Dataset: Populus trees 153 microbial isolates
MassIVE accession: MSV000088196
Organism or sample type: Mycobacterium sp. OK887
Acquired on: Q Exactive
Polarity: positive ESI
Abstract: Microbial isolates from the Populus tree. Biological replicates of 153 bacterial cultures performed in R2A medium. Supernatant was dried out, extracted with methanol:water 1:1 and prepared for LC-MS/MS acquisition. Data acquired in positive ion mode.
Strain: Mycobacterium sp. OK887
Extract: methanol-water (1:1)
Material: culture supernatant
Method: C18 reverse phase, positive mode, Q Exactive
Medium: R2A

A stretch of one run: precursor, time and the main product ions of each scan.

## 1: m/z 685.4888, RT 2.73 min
211.1440:100 342.2387:90 183.1491:66 343.2421:19 213.1596:18 245.1859:15 212.1476:15 185.1647:13 229.1545:9 184.1526:9 129.1021:4 132.1018:3 120.0805:3 344.2448:3 118.0862:2 324.2280:2 246.1896:2 136.0756:2 110.0712:2

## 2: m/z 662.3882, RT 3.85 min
277.1660:100 234.1238:44 390.2501:33 249.1711:31 229.1546:9 278.1697:8 362.2550:6 342.2388:6 391.2529:5 211.1442:3 235.1277:2 250.1746:2

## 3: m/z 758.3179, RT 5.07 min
758.3183:100 500.1971:23 546.2022:9 528.1923:4 638.2974:3 482.1862:3 501.1993:3 740.3081:2 581.2762:2 569.2776:1 547.2042:1 728.3073:1 311.1548:1 741.3114:1 329.1656:1 171.0764:1 372.7554:1 536.6027:1 708.1902:1 146.1448:1 639.2949:1

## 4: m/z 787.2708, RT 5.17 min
529.1503:100 787.2717:99 557.1455:26 575.1561:20 530.1531:17 558.1489:6 511.1411:4 642.1981:3 576.1603:3 373.0717:3 355.0610:3 769.2623:2 383.0559:2 583.1840:2

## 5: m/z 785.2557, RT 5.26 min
527.1345:100 785.2565:89 573.1403:20 555.1296:20 528.1375:17 767.2466:4 574.1443:4 383.0565:4 509.1253:3 556.1310:3 373.0724:3 123.0803:2 768.2529:2 740.3073:2

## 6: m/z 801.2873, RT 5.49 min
801.2877:100 543.1660:98 571.1606:22 589.1719:18 544.1686:16 572.1639:7 355.0614:5 373.0730:4 525.1566:3 383.0552:3 783.2781:3 656.2158:3 756.2977:2

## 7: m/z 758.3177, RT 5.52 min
758.3184:100 546.2023:24 500.1969:16 547.2053:4 486.1821:4 501.2007:3 581.2772:3 528.1927:2 638.2974:2 468.1711:2 728.3093:1 579.2606:1 726.2960:1 171.0763:1 582.2781:1 514.1785:1 487.1821:1 145.0969:1 213.1231:1

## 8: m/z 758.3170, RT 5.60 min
758.3177:100 546.2020:23 500.1974:17 486.1811:5 545.1896:4 499.1840:4 581.2737:3 547.2060:2 638.2966:2 498.1814:2 501.1997:2 528.1922:2 171.0764:2 544.1877:2 468.1706:1 579.2576:1 313.3760:1 213.1233:1 752.1498:1 733.2695:1 505.2593:1 169.0863:1 214.0532:1 738.9178:1 258.9275:1 340.2200:1 721.4517:1 147.9880:1

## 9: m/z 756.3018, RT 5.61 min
756.3024:100 544.1866:24 498.1814:22 484.1655:5 499.1845:4 526.1774:3 545.1889:3 579.2607:3 636.2833:2 724.2762:2 466.1551:1 171.0761:1 726.2886:1 577.2440:1 123.0806:1 580.2635:1 213.1230:1 512.1624:1 516.1927:1 658.1074:1 535.2664:1 578.2464:1 588.2228:1 398.0899:1 353.4386:1

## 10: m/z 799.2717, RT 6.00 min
541.1498:100 799.2721:71 587.1553:25 569.1448:16 542.1528:16 355.0617:5 588.1606:4 570.1498:3 383.0552:3 583.1843:2

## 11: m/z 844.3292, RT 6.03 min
799.2720:100 541.1503:55 800.2753:35 569.1452:16 587.1558:12 542.1530:9 570.1482:3 355.0612:3 588.1594:3 781.2598:2

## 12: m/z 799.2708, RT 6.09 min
541.1503:100 799.2719:66 587.1551:23 569.1448:19 542.1535:16 355.0617:5 606.1984:3 383.0557:3 588.1569:3 570.1496:3
